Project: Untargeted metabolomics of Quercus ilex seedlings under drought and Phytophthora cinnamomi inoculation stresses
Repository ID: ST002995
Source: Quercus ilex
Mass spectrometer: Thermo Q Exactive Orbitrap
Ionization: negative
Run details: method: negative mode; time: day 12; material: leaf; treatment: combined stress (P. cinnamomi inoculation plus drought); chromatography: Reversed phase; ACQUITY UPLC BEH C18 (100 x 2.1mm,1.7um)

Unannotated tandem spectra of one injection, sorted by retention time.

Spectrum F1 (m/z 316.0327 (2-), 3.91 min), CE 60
# m/z	интенсивность
87.891	25
88.975	21
91.459	93
91.465	48
95.014	34
123.009	100
124.017	45
125.025	96
127.437	23
145.931	25
166.999	47
169.014	85
178.631	26
193.930	27
300.402	25
301.000	72
313.058	31
316.034	65
352.277	26
488.275	27
596.040	26

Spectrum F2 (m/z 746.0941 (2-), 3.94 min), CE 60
# m/z	интенсивность
109.030	35
123.045	34
125.024	100
133.030	17
137.025	41
145.030	15
147.045	11
149.025	12
151.041	24
159.045	17
161.025	50
163.041	11
173.025	13
175.040	20
177.020	17
187.040	13
201.020	12
203.035	16
205.050	15
229.014	17
231.031	17
245.010	11
245.046	11
245.082	20
249.040	23
255.029	19
273.004	11
275.019	37
289.072	72
299.991	20
300.999	91
314.008	10
407.077	58
467.026	43
489.048	14
493.005	49

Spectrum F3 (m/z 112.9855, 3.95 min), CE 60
# m/z	интенсивность
68.996	100
112.986	2

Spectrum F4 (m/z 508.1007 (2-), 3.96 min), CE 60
# m/z	интенсивность
72.539	5
83.014	7
88.523	5
91.462	40
93.035	6
100.596	5
109.030	13
121.030	6
123.045	25
125.024	100
133.029	9
137.024	13
140.823	5
149.025	6
151.040	32
161.024	19
161.064	6
169.015	15
175.040	7
208.991	6
245.046	6
245.082	9
269.046	9
285.876	6
287.057	13
289.072	24
303.051	9
386.120	6
387.054	8
407.077	10
470.190	8
524.337	6
565.553	7

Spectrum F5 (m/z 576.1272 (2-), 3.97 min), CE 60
# m/z	интенсивность
83.014	6
93.035	4
95.050	3
109.030	14
121.030	5
122.038	5
123.045	25
125.024	100
132.022	3
133.029	9
135.045	3
137.025	9
149.024	4
150.033	4
151.040	27
161.025	24
163.004	4
164.012	6
165.019	5
167.034	3
175.040	11
177.020	6
177.055	3
187.040	3
199.041	6
203.036	3
217.051	5
243.029	12
243.067	3
245.046	5
245.083	5
255.030	5
261.041	5
287.056	9
289.072	20
407.079	13

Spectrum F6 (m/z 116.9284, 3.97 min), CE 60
# m/z	интенсивность
73.030	2
99.926	88
116.929	100

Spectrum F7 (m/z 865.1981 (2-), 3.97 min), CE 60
# m/z	интенсивность
123.045	14
125.025	100
133.029	13
135.045	6
137.024	14
151.040	19
161.025	44
162.031	6
163.040	6
164.011	10
175.041	24
177.019	19
199.040	9
203.072	9
217.051	11
227.035	7
243.030	32
245.046	12
245.083	7
255.031	17
261.041	9
269.047	9
287.057	33
289.072	35
405.063	10
407.078	34
425.089	9
449.091	7
525.083	6
608.225	7
634.607	6
994.109	6
1039.262	6
1057.968	6
1072.083	6
1406.527	8

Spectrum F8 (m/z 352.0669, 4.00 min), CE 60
# m/z	интенсивность
61.988	100

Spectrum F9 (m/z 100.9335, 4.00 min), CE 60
# m/z	интенсивность
59.014	2
73.029	2
83.931	16
100.934	100

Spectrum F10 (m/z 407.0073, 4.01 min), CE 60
# m/z	интенсивность
59.014	1
83.014	1
99.926	49
116.929	100
123.045	2
199.098	1

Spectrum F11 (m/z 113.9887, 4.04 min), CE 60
# m/z	интенсивность
68.996	100
69.999	96
113.989	5

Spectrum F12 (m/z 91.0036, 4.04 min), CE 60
# m/z	интенсивность
87.185	100

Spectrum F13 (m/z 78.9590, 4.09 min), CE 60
# m/z	интенсивность
62.964	1
78.959	100

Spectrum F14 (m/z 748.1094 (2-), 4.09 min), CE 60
# m/z	интенсивность
109.030	7
117.035	7
123.009	5
123.045	7
125.025	11
133.030	6
137.024	9
145.030	10
147.046	4
149.025	4
151.040	4
159.046	4
161.024	5
163.040	4
173.025	5
177.020	4
179.035	4
185.025	5
189.021	4
201.019	5
203.036	5
229.014	10
231.030	7
245.010	5
245.083	4
249.041	21
257.010	6
275.019	23
283.995	6
289.072	15
299.991	7
300.966	6
300.999	100
302.003	6
918.078	5
1219.554	4

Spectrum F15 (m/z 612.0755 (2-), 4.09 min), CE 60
# m/z	интенсивность
109.029	6
117.035	6
123.009	6
123.045	4
125.025	13
133.030	4
137.025	5
145.030	7
149.024	4
151.039	5
159.045	4
161.024	5
163.041	3
173.025	5
175.040	7
177.019	5
179.035	4
185.025	5
189.020	3
200.011	5
201.020	7
203.036	9
229.014	10
231.030	8
245.010	5
245.080	3
249.040	26
249.064	3
257.010	5
275.020	29
283.997	9
289.071	12
299.991	4
300.999	100
302.004	7
633.075	4

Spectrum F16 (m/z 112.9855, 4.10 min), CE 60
# m/z	интенсивность
68.996	100
112.986	3

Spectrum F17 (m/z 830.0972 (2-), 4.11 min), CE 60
# m/z	интенсивность
123.008	22
123.045	24
125.025	100
133.029	20
137.024	39
145.029	19
151.040	24
159.045	17
161.025	57
163.040	17
175.040	16
177.019	20
189.019	18
203.035	19
203.072	17
229.015	32
231.030	18
245.010	15
245.045	15
245.082	21
248.033	16
249.040	38
255.030	19
257.008	18
273.005	20
274.013	15
275.019	48
289.072	95
299.991	22
301.000	78
314.006	19
407.077	76
465.011	17
467.027	34
493.005	29
569.055	15

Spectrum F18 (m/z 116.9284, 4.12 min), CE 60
# m/z	интенсивность
73.030	3
99.926	89
116.929	100

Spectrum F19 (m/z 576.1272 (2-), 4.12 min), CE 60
# m/z	интенсивность
81.035	4
83.014	4
91.461	10
108.022	4
109.030	16
117.035	4
121.030	6
122.038	5
123.045	23
125.024	100
133.030	8
134.037	3
137.024	10
149.025	5
150.033	3
151.040	29
159.046	6
161.024	28
163.005	4
165.020	7
175.040	11
177.019	10
187.040	6
200.046	3
205.051	3
217.050	6
227.037	5
243.030	11
245.045	3
255.031	6
269.044	4
275.022	3
287.056	9
289.072	23
407.075	14
615.774	4

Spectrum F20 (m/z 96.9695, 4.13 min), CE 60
# m/z	интенсивность
78.959	100
96.970	9

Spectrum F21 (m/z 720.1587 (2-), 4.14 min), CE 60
# m/z	интенсивность
107.050	5
109.030	15
113.706	4
121.030	5
123.045	16
125.025	100
133.029	10
137.025	10
149.024	4
151.040	21
159.046	5
161.025	41
163.004	5
164.012	9
165.019	6
167.034	4
175.040	16
177.020	13
188.716	4
199.041	7
203.072	5
209.013	5
211.040	5
217.052	7
243.030	28
245.046	6
245.082	9
247.056	4
255.030	6
277.646	4
287.056	14
289.073	29
301.000	6
405.061	7
407.078	17
673.995	5

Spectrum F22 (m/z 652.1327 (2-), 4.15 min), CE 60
# m/z	интенсивность
91.460	20
93.035	6
97.030	4
108.022	5
109.029	17
121.030	5
122.037	7
123.045	19
125.024	100
133.030	9
137.025	13
139.041	4
151.041	21
161.025	28
163.003	4
163.041	6
164.012	7
165.020	4
169.015	10
175.040	13
177.020	6
179.035	7
187.040	6
201.056	4
203.071	7
242.576	4
243.031	15
245.082	8
255.030	7
269.045	9
287.056	11
289.072	27
303.051	5
383.826	4
407.078	16
592.086	5

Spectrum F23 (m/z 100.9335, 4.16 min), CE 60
# m/z	интенсивность
59.014	7
72.037	2
73.030	9
83.931	15
100.934	100

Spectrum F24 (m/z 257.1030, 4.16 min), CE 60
# m/z	интенсивность
59.260	79
61.172	88
64.114	79
70.697	82
72.657	90
81.092	80
103.594	100
104.563	78
115.574	88
121.748	91

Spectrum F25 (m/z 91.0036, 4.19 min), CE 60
# m/z	интенсивность
51.567	74
54.145	83
54.639	80
86.638	100

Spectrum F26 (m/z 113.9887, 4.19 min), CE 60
# m/z	интенсивность
68.996	100
69.999	96
113.989	5

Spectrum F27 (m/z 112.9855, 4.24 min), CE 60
# m/z	интенсивность
68.996	100
112.986	3

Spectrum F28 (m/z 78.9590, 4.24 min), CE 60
# m/z	интенсивность
62.964	1
78.959	100

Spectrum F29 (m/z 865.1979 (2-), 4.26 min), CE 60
# m/z	интенсивность
123.045	12
125.024	100
133.030	15
137.025	18
151.040	14
159.045	8
161.025	47
163.003	6
163.040	6
164.011	9
165.019	6
175.040	26
177.020	20
187.040	10
189.019	5
199.040	7
203.072	5
217.051	11
219.030	8
243.030	32
245.045	15
255.031	15
256.037	7
261.040	11
269.046	7
281.046	6
285.039	6
287.057	33
289.072	38
299.056	7
405.062	10
407.077	57
425.089	6
449.087	5
451.104	7
525.082	8

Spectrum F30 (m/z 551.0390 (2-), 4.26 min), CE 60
# m/z	интенсивность
91.458	5
91.463	6
95.014	20
107.014	6
117.035	6
123.009	32
124.017	23
125.025	37
145.030	12
157.030	5
161.025	5
163.040	4
166.999	4
169.014	27
173.024	9
175.040	4
185.025	5
189.021	5
190.997	5
200.012	7
201.020	11
203.035	4
229.015	16
245.010	8
257.010	10
273.006	4
275.020	17
283.997	6
299.990	12
300.999	100
301.034	5
302.003	8
382.025	7
391.031	28
483.117	13
505.095	6
